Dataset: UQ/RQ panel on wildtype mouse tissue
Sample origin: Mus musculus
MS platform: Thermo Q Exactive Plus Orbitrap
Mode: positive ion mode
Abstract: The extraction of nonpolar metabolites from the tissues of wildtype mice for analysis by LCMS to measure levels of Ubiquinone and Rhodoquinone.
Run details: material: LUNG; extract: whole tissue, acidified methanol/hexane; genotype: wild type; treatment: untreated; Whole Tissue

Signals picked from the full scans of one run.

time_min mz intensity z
7.23 858.670 7.5e4 1
7.23 665.461 6.7e4 -
7.24 915.709 7.8e4 -
7.24 905.646 7.2e4 1
7.25 631.641 7.4e4 -
7.28 949.755 7.3e4 -
7.28 899.733 6.6e4 -
7.31 949.787 8.5e4 1
7.34 923.757 5.2e5 1
7.35 907.798 2.5e5 1
7.35 902.830 1.5e5 1
7.36 881.774 3.1e5 -
7.36 876.806 1.8e5 1
7.36 926.744 6.6e4 -
7.37 897.735 6.2e5 -
7.37 900.739 6.7e4 -
7.39 882.779 1.9e5 -
7.40 898.739 3.7e5 1
7.40 907.777 1.5e5 -
7.40 817.474 1.1e5 -
7.44 907.648 7.6e4 -
7.46 871.720 2.9e5 1
7.46 855.759 1.6e5 1
7.46 850.795 7.9e4 -
7.50 687.387 8.5e4 1
7.50 905.650 7.0e4 -
7.55 631.641 7.1e4 -
7.85 881.656 7.9e4 -
7.94 924.777 7.0e4 -
7.98 925.724 8.3e4 -
7.98 927.711 8.0e4 -
7.98 905.654 7.5e4 -
8.04 909.264 7.7e4 1
8.05 908.261 1.4e5 -
8.05 774.447 9.3e4 -
8.05 928.716 6.3e4 -
8.08 906.261 1.7e5 -
8.08 907.264 1.5e5 -
8.08 927.749 8.6e4 -
8.08 631.625 8.0e4 -
8.08 882.663 7.9e4 -
8.08 841.687 7.5e4 -
8.08 951.764 7.4e4 -
8.08 857.666 7.2e4 -
8.08 731.417 6.8e4 -
8.08 899.746 6.5e4 -
8.11 925.773 2.4e5 -
8.11 927.753 7.4e4 -
8.11 621.442 6.6e4 -
8.11 923.741 9.9e4 -
8.11 887.711 7.9e4 -
8.13 680.481 7.7e4 -
8.15 926.775 1.5e5 -
8.15 927.758 8.7e4 -
8.18 927.738 7.2e4 -
8.19 817.473 7.9e4 -
8.23 817.448 9.8e4 -
8.25 899.755 1.5e5 -
8.26 923.776 1.0e5 -
8.26 900.762 8.4e4 -
8.29 774.437 7.9e4 -
8.31 925.766 8.0e4 -
8.34 923.736 8.3e4 -
8.37 951.678 6.7e4 -
8.38 817.446 1.2e5 -
8.43 923.775 1.1e5 -
8.43 925.722 8.1e4 -
8.46 923.775 1.0e5 -
8.46 665.460 7.0e4 -
8.46 774.436 7.3e4 -
8.50 931.680 9.2e4 -
8.50 774.447 9.0e4 -
8.50 915.709 7.9e4 -
8.50 941.730 6.9e4 -
8.50 621.440 6.7e4 -
8.50 953.720 6.4e4 -
8.50 799.571 6.3e4 -
8.53 923.743 7.2e4 1
8.54 923.776 1.0e5 -
8.58 774.447 7.9e4 -
8.64 933.694 1.7e5 -
8.64 817.473 1.3e5 -
8.64 774.448 1.1e5 -
8.64 905.653 1.0e5 1
8.64 951.681 9.6e4 1
8.64 925.718 8.9e4 -
8.64 940.754 8.5e4 -
8.64 865.686 7.9e4 -
8.64 899.719 7.9e4 -
8.64 926.704 6.9e4 -
8.64 621.440 6.6e4 -
8.66 887.710 7.3e4 -
8.66 915.708 7.9e4 -
8.70 923.775 1.3e5 -
8.72 925.701 8.0e4 1
8.73 924.778 6.4e4 -
8.74 817.472 1.0e5 -
8.74 774.434 7.3e4 -
8.74 925.717 6.4e4 -
8.77 907.673 2.3e5 1
8.77 774.448 8.2e4 -
8.77 927.710 8.0e4 -
8.77 941.731 7.4e4 -
8.77 951.683 7.0e4 -
8.77 855.643 6.8e4 -
8.77 925.719 6.7e4 -
8.82 774.448 6.3e4 -
8.85 774.435 7.1e4 -
8.86 817.472 9.5e4 -
8.86 941.730 6.6e4 -
8.86 925.697 6.4e4 -
8.90 774.448 7.2e4 -
8.94 817.447 1.1e5 -
8.96 774.447 8.8e4 -
8.97 923.774 1.2e5 1
8.97 817.447 9.7e4 -
8.97 925.705 8.2e4 1
8.97 899.717 6.8e4 -
9.01 774.435 7.7e4 -
9.01 925.702 7.0e4 -
9.02 923.774 9.8e4 -
9.02 817.472 9.8e4 -
9.02 615.622 9.2e4 -
9.09 774.447 7.4e4 -
9.11 774.447 6.8e4 -
9.12 615.622 1.1e5 -
9.12 923.775 1.0e5 -
9.12 887.710 6.4e4 -
9.14 817.472 1.0e5 -
9.14 925.696 7.2e4 1
9.18 817.471 8.1e4 -
9.18 615.622 8.1e4 1
9.18 923.773 1.1e5 -
9.25 817.447 9.3e4 -
9.25 774.447 6.5e4 -
9.28 817.473 7.3e4 -
9.29 817.446 8.3e4 -
9.32 615.622 9.4e4 -
9.32 905.651 7.4e4 -
9.32 774.448 6.7e4 -
9.32 881.657 1.2e5 -
9.32 887.709 7.3e4 -
9.32 925.697 7.3e4 1
9.33 773.438 2.0e5 -
9.36 923.773 1.0e5 -
9.37 774.448 7.5e4 -
9.41 817.473 9.5e4 -
9.41 615.621 8.8e4 -
9.46 925.710 6.4e4 -
9.46 817.447 9.6e4 -
9.49 923.774 1.2e5 -
9.49 817.473 9.1e4 -
9.51 615.590 6.5e4 -
9.54 891.694 1.5e5 -
9.54 817.447 9.5e4 -
9.54 615.622 9.1e4 -
9.54 915.707 7.6e4 -
9.58 817.473 7.8e4 -
9.69 817.446 7.7e4 -
9.70 615.588 7.4e4 -
9.70 774.558 9.6e4 -
9.70 800.564 7.3e4 -
9.70 818.590 8.2e4 -
9.70 817.477 6.8e4 -
9.71 772.538 1.2e5 -
9.71 773.447 7.6e4 -
9.71 820.602 7.4e4 1
9.71 778.576 1.2e6 1
9.71 796.587 1.2e6 1
9.71 752.561 1.1e6 1
9.71 728.561 6.7e5 1
9.71 702.545 5.8e5 -
9.71 754.574 5.3e5 1
9.71 770.572 4.7e5 1
9.71 776.561 4.1e5 1
9.71 768.557 3.4e5 1
9.71 744.557 2.7e5 1
9.71 738.507 1.7e5 1
9.71 834.629 9.3e4 -
9.71 793.567 8.5e4 -
9.71 655.565 8.0e4 1
9.71 854.489 7.6e4 1
9.71 805.603 7.5e4 -
9.71 873.484 7.3e4 -
9.71 812.640 7.2e4 -
9.71 861.479 6.8e4 -
9.71 794.574 2.3e5 1
9.71 853.498 1.3e5 -
9.71 809.454 9.7e4 -
9.71 837.489 9.1e4 1
9.71 767.574 8.6e4 -
9.71 852.499 6.7e4 -
9.73 834.485 6.9e4 -
9.74 854.495 8.2e4 -
9.74 852.492 7.6e4 -
9.75 854.491 6.7e4 -
9.75 834.598 1.0e5 1
9.76 761.591 2.5e5 -
9.76 810.619 1.3e5 -
9.76 893.463 8.8e4 1
